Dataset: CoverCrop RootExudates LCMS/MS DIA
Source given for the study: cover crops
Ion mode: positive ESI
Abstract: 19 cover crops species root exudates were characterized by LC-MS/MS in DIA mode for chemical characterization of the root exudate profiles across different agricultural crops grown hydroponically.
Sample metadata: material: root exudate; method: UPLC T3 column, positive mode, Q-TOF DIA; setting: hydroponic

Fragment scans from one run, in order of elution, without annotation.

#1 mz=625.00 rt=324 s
```
133.0527 (72)
146.0607 (50)
148.0760 (89)
160.0634 (812)
161.0662 (76)
175.0868 (628)
176.0896 (73)
242.1420 (115)
257.1656 (999)
258.1684 (166)
```

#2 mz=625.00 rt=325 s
```
133.0528 (60)
146.0607 (41)
148.0763 (74)
160.0634 (832)
161.0668 (65)
175.0869 (631)
176.0908 (84)
242.1420 (96)
257.1653 (999)
258.1678 (177)
```

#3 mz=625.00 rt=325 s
```
133.0528 (47)
148.0761 (60)
160.0634 (820)
161.0664 (69)
175.0869 (631)
176.0896 (60)
242.1419 (79)
257.1658 (999)
258.1687 (192)
```

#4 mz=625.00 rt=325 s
```
148.0761 (47)
160.0635 (819)
161.0656 (69)
175.0870 (614)
176.0900 (59)
242.1419 (63)
257.1656 (999)
258.1695 (180)
```

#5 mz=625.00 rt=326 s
```
114.0919 (42)
133.0530 (73)
146.0606 (53)
148.0763 (96)
160.0639 (902)
161.0668 (104)
175.0872 (819)
176.0903 (92)
242.1419 (128)
257.1664 (999)
258.1688 (237)
289.2281 (54)
430.1839 (49)
494.2702 (178)
494.7722 (77)
```

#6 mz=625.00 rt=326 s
```
114.0918 (78)
133.0524 (50)
146.0612 (47)
148.0761 (71)
160.0637 (717)
161.0666 (70)
162.0547 (43)
175.0870 (625)
176.0894 (67)
180.0663 (62)
226.0718 (51)
230.1911 (41)
238.1603 (75)
242.1419 (97)
257.1655 (999)
258.1685 (178)
289.2280 (89)
375.2356 (50)
430.1837 (84)
494.2701 (243)
494.7713 (105)
604.8967 (93)
605.3972 (65)
```

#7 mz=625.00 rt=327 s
```
84.9601 (65)
114.0918 (195)
148.0222 (77)
148.0764 (75)
160.0635 (723)
161.0666 (76)
175.0870 (608)
180.0666 (101)
222.1286 (95)
223.1358 (106)
226.0718 (85)
226.1590 (79)
230.1902 (94)
238.1594 (170)
240.1752 (122)
242.1416 (103)
257.1653 (999)
258.1689 (176)
279.0943 (78)
289.2277 (184)
375.2352 (139)
430.1846 (156)
493.2975 (70)
494.2701 (297)
494.7719 (122)
604.8959 (252)
605.3964 (186)
605.9007 (66)
```

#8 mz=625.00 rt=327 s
```
84.9601 (141)
114.0916 (354)
142.0520 (148)
148.0221 (201)
160.0639 (680)
175.0332 (128)
175.0871 (606)
180.0670 (137)
201.0467 (141)
222.1276 (182)
223.1369 (193)
226.1587 (149)
228.1651 (139)
230.1908 (150)
238.1593 (325)
240.1753 (327)
257.1654 (999)
258.1683 (178)
279.0937 (131)
289.2278 (361)
375.2355 (275)
430.1840 (254)
493.2981 (160)
494.2697 (202)
577.3950 (130)
604.8958 (537)
605.3970 (367)
605.8984 (144)
```

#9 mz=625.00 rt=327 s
```
84.9603 (196)
114.0919 (653)
142.0519 (210)
148.0224 (359)
160.0647 (794)
175.0339 (215)
175.0872 (646)
180.0675 (212)
201.0484 (212)
210.1488 (199)
222.1283 (260)
223.1355 (222)
226.1578 (241)
238.1600 (544)
240.1755 (537)
257.1652 (999)
258.1682 (192)
279.0946 (231)
289.2277 (490)
292.2279 (242)
375.2355 (477)
430.1837 (386)
493.2980 (262)
507.2766 (193)
577.3948 (244)
604.8959 (848)
605.3978 (619)
605.8982 (208)
```

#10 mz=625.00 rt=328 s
```
84.9602 (278)
114.0917 (779)
148.0223 (338)
160.0643 (684)
175.0870 (525)
201.0474 (245)
210.1488 (227)
222.1278 (221)
226.1586 (308)
228.1615 (211)
230.1915 (229)
238.1596 (643)
240.1753 (542)
257.1652 (888)
279.0943 (252)
289.2279 (628)
292.2275 (249)
303.2075 (259)
375.2354 (592)
430.1838 (420)
451.2784 (226)
493.2989 (289)
507.2792 (215)
564.3633 (359)
577.3947 (324)
604.8961 (999)
605.3981 (710)
605.8999 (258)
```

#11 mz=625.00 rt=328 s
```
84.9604 (303)
114.0919 (843)
148.0229 (239)
160.0647 (612)
175.0868 (506)
189.1394 (417)
201.0476 (264)
203.1180 (313)
210.1487 (239)
226.1583 (381)
228.1644 (306)
238.1592 (712)
240.1748 (506)
256.1581 (328)
257.1649 (763)
273.1611 (245)
279.0935 (284)
289.2284 (999)
303.2080 (413)
375.2354 (794)
376.2090 (250)
430.1848 (300)
451.2782 (445)
493.2974 (315)
564.3629 (638)
577.3937 (363)
604.8966 (949)
605.3980 (625)
```

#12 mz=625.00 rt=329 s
```
84.9600 (140)
107.0600 (211)
114.0918 (419)
160.0640 (256)
162.1283 (159)
175.0872 (180)
189.1388 (425)
201.0473 (135)
203.1182 (171)
207.1494 (188)
210.1482 (155)
226.1585 (198)
238.1599 (295)
240.1747 (181)
256.1573 (219)
257.1654 (348)
273.1604 (178)
279.0941 (149)
289.2280 (999)
290.2318 (195)
303.2071 (225)
375.2354 (355)
451.2774 (351)
493.2985 (142)
564.3622 (439)
577.3947 (179)
604.8959 (375)
605.3971 (266)
```

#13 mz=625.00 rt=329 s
```
84.9600 (97)
107.0606 (222)
114.0917 (235)
118.0656 (97)
160.0645 (132)
162.1278 (154)
175.0867 (90)
189.1389 (436)
207.1495 (199)
210.1489 (98)
211.0903 (97)
226.1592 (120)
238.1593 (132)
256.1571 (174)
257.1648 (180)
273.1605 (137)
279.0939 (92)
289.2280 (999)
290.2319 (193)
303.2077 (115)
311.1799 (103)
375.2357 (219)
451.2781 (331)
549.2886 (98)
564.3627 (264)
577.3934 (105)
604.8958 (158)
605.3976 (116)
```

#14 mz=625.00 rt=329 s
```
84.9602 (64)
107.0606 (218)
114.0917 (190)
118.0656 (71)
160.0643 (82)
162.1281 (154)
189.1391 (449)
190.1410 (67)
207.1495 (201)
210.1494 (71)
211.0905 (190)
226.1584 (77)
229.1014 (148)
230.1909 (65)
238.1594 (71)
256.1575 (116)
257.1648 (111)
273.1607 (92)
289.2278 (999)
290.2319 (200)
311.1795 (212)
375.2358 (142)
451.2775 (230)
516.2827 (165)
516.7849 (74)
564.3620 (130)
577.3953 (63)
604.8956 (92)
```

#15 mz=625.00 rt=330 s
```
80.0503 (49)
84.9599 (49)
107.0608 (224)
113.0170 (69)
114.0916 (132)
118.0657 (48)
162.1280 (165)
172.1123 (53)
189.1392 (444)
190.1417 (63)
201.0474 (47)
207.1500 (200)
210.1491 (45)
211.0905 (236)
226.1589 (60)
229.1012 (197)
230.1911 (48)
257.1647 (71)
279.0948 (51)
289.2282 (999)
290.2321 (210)
311.1795 (290)
312.1826 (47)
369.1546 (48)
375.2359 (91)
451.2784 (108)
516.2831 (209)
516.7848 (93)
```

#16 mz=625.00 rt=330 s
```
80.0503 (48)
107.0606 (218)
113.0174 (64)
114.0918 (100)
162.1283 (164)
172.1125 (54)
189.1391 (446)
190.1416 (57)
207.1495 (195)
211.0904 (207)
229.1011 (170)
257.1653 (43)
289.2281 (999)
290.2315 (210)
311.1797 (259)
312.1825 (43)
369.1532 (47)
375.2356 (65)
516.2829 (268)
516.7840 (118)
517.2865 (43)
```

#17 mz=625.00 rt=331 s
```
80.0501 (46)
107.0606 (226)
113.0171 (44)
114.0918 (101)
133.0864 (44)
162.1281 (164)
172.1120 (49)
189.1391 (452)
190.1417 (62)
207.1494 (191)
211.0903 (143)
226.1595 (42)
229.1009 (114)
289.2280 (999)
290.2312 (195)
311.1792 (172)
375.2350 (59)
516.2828 (407)
516.7844 (195)
517.2856 (68)
```

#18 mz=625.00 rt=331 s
```
80.0503 (48)
84.9605 (54)
107.0605 (217)
114.0919 (151)
133.0875 (70)
162.1278 (156)
172.1125 (54)
189.1392 (434)
190.1411 (55)
201.0475 (47)
207.1493 (196)
211.0903 (93)
226.1588 (50)
229.1011 (82)
238.1606 (54)
279.0936 (48)
289.2281 (999)
290.2313 (187)
311.1794 (117)
363.1420 (51)
375.2355 (82)
431.2241 (49)
464.3097 (52)
516.2824 (605)
516.7842 (288)
517.2859 (88)
524.2689 (53)
577.3939 (50)
```

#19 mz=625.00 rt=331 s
```
84.9604 (116)
107.0605 (220)
114.0920 (332)
133.0866 (115)
162.1282 (149)
189.1391 (417)
201.0477 (93)
207.1494 (190)
226.1588 (95)
230.1915 (97)
238.1601 (94)
240.1747 (93)
279.0936 (97)
289.2282 (999)
290.2310 (190)
352.2093 (94)
363.1418 (111)
375.2357 (168)
389.2130 (103)
431.2250 (159)
479.1528 (106)
516.2828 (773)
516.7851 (374)
517.2867 (133)
523.2740 (104)
564.3640 (118)
575.4010 (121)
577.3949 (121)
```

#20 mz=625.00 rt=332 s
```
84.9604 (332)
100.1124 (225)
112.1128 (218)
114.0919 (930)
121.0291 (220)
133.0864 (260)
189.1390 (430)
201.0478 (292)
210.1487 (268)
226.1588 (224)
230.1910 (270)
238.1601 (249)
240.1752 (224)
242.1911 (212)
252.1758 (229)
279.0945 (303)
289.2280 (999)
363.1431 (296)
375.2357 (370)
389.2151 (287)
431.2253 (578)
479.1524 (287)
516.2836 (947)
516.7851 (395)
523.2702 (222)
564.3630 (569)
575.3986 (348)
577.3938 (370)
```

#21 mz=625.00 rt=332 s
```
84.9603 (344)
100.1120 (206)
112.1129 (203)
114.0919 (907)
133.0873 (197)
201.0479 (265)
210.1483 (273)
226.1594 (207)
230.1909 (277)
238.1594 (203)
242.1909 (262)
252.1747 (198)
279.0945 (294)
289.2281 (289)
363.1431 (255)
375.2352 (331)
389.2157 (318)
431.2265 (793)
464.3116 (277)
475.2529 (202)
479.1532 (271)
516.2829 (322)
537.3251 (200)
564.3626 (999)
565.3654 (284)
575.4002 (381)
575.9037 (269)
577.3948 (392)
```

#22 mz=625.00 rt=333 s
```
84.9601 (245)
100.1126 (149)
112.1125 (146)
114.0918 (647)
201.0472 (173)
210.1495 (216)
226.1592 (143)
228.1637 (199)
230.1908 (217)
238.1589 (137)
240.1752 (133)
242.1908 (192)
252.1760 (144)
279.0942 (202)
363.1422 (154)
375.2356 (184)
389.2165 (206)
419.2615 (130)
431.2253 (406)
464.3099 (257)
475.2516 (154)
479.1552 (142)
537.3236 (131)
564.3630 (999)
565.3652 (309)
575.4004 (264)
575.9024 (168)
577.3951 (250)
```

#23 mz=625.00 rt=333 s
```
84.9604 (191)
100.1127 (142)
112.1127 (142)
114.0920 (563)
174.0553 (156)
201.0473 (174)
210.1493 (189)
226.1589 (190)
228.1616 (154)
230.1912 (171)
238.1602 (139)
240.1751 (112)
242.1911 (209)
252.1756 (160)
279.0940 (176)
341.2451 (111)
375.2348 (124)
389.2180 (207)
419.2609 (169)
431.2241 (139)
464.3104 (255)
479.1529 (116)
537.3250 (116)
564.3627 (999)
565.3664 (281)
575.4010 (242)
575.9022 (151)
577.3937 (193)
```

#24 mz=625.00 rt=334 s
```
84.9602 (208)
100.1126 (146)
112.1127 (141)
114.0920 (644)
159.0325 (142)
174.0550 (264)
201.0475 (183)
210.1492 (213)
226.1588 (214)
227.1733 (112)
228.1637 (210)
230.1917 (171)
238.1598 (129)
242.1909 (214)
252.1757 (193)
279.0941 (203)
341.2442 (122)
389.2171 (188)
419.2628 (241)
431.2229 (115)
464.3098 (169)
479.1565 (158)
537.3249 (142)
564.3632 (999)
565.3652 (286)
575.4014 (300)
575.9031 (185)
577.3962 (139)
```

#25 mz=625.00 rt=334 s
```
84.9605 (274)
100.1129 (183)
114.0917 (749)
159.0315 (208)
174.0558 (410)
191.0645 (189)
201.0473 (213)
210.1470 (215)
226.1592 (194)
228.1622 (196)
238.1599 (176)
242.1904 (204)
252.1752 (209)
273.1434 (191)
279.0939 (216)
341.2450 (162)
389.2172 (195)
398.2204 (199)
419.2616 (340)
431.2241 (169)
479.1530 (210)
531.3898 (170)
537.3250 (185)
538.2961 (314)
564.3629 (999)
565.3644 (262)
575.4014 (324)
575.9028 (221)
```

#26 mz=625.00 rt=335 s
```
84.9607 (356)
100.1122 (215)
114.0919 (957)
159.0319 (355)
174.0552 (707)
176.0411 (223)
191.0652 (407)
201.0471 (296)
210.1494 (271)
228.1664 (371)
230.1909 (218)
238.1591 (247)
240.1756 (290)
242.1915 (276)
252.1752 (229)
273.1429 (354)
279.0935 (290)
398.2190 (372)
419.2624 (518)
431.2260 (301)
479.1540 (257)
531.3892 (332)
538.2969 (999)
538.7974 (473)
564.3633 (853)
565.3656 (222)
575.4011 (406)
575.9030 (289)
```

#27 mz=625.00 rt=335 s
```
84.9601 (196)
100.1128 (143)
114.0918 (547)
117.0587 (165)
133.0863 (157)
159.0318 (312)
174.0554 (589)
176.0408 (183)
191.0644 (330)
201.0468 (194)
210.1499 (140)
228.1692 (242)
238.1590 (146)
240.1759 (285)
242.1912 (154)
273.1422 (299)
279.0932 (189)
398.2196 (277)
419.2627 (353)
431.2258 (165)
479.1522 (137)
531.3881 (210)
538.2960 (999)
538.7968 (486)
539.2989 (184)
564.3628 (308)
575.3996 (234)
575.9017 (168)
```

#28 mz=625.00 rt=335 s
```
84.9603 (111)
100.1126 (81)
114.0919 (335)
117.0579 (81)
133.0863 (115)
159.0321 (257)
174.0553 (482)
176.0401 (106)
191.0648 (196)
201.0472 (107)
210.1487 (90)
228.1641 (110)
238.1601 (104)
240.1749 (242)
273.1420 (163)
279.0938 (103)
398.2205 (134)
419.2625 (203)
479.1528 (95)
531.3884 (88)
535.2889 (103)
538.2960 (999)
538.7977 (512)
539.2994 (168)
546.2817 (87)
564.3633 (178)
575.3995 (113)
575.9029 (83)
```

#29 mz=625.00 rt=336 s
```
84.9601 (85)
114.0919 (239)
133.0865 (90)
149.0254 (65)
159.0316 (188)
174.0555 (380)
191.0653 (113)
201.0479 (71)
210.1488 (63)
226.1584 (65)
228.1736 (68)
238.1601 (102)
240.1753 (266)
242.1917 (61)
273.1419 (101)
279.0944 (78)
398.2200 (61)
419.2617 (159)
479.1537 (72)
535.2899 (83)
537.3250 (58)
538.2965 (999)
538.7982 (482)
539.2987 (156)
546.2830 (89)
564.3629 (193)
575.4004 (83)
593.3157 (73)
```

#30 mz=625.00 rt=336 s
```
84.9602 (112)
114.0920 (345)
133.0871 (118)
159.0316 (187)
174.0556 (360)
201.0477 (117)
210.1485 (94)
226.1586 (93)
228.1680 (134)
238.1600 (232)
240.1752 (461)
241.1791 (93)
242.1907 (91)
279.0943 (108)
419.2617 (223)
479.1532 (113)
505.3730 (96)
535.2891 (98)
538.2961 (999)
538.7982 (518)
539.2992 (165)
545.2852 (93)
546.2833 (93)
563.1796 (93)
564.3628 (351)
565.3669 (104)
575.3987 (95)
593.3151 (112)
```
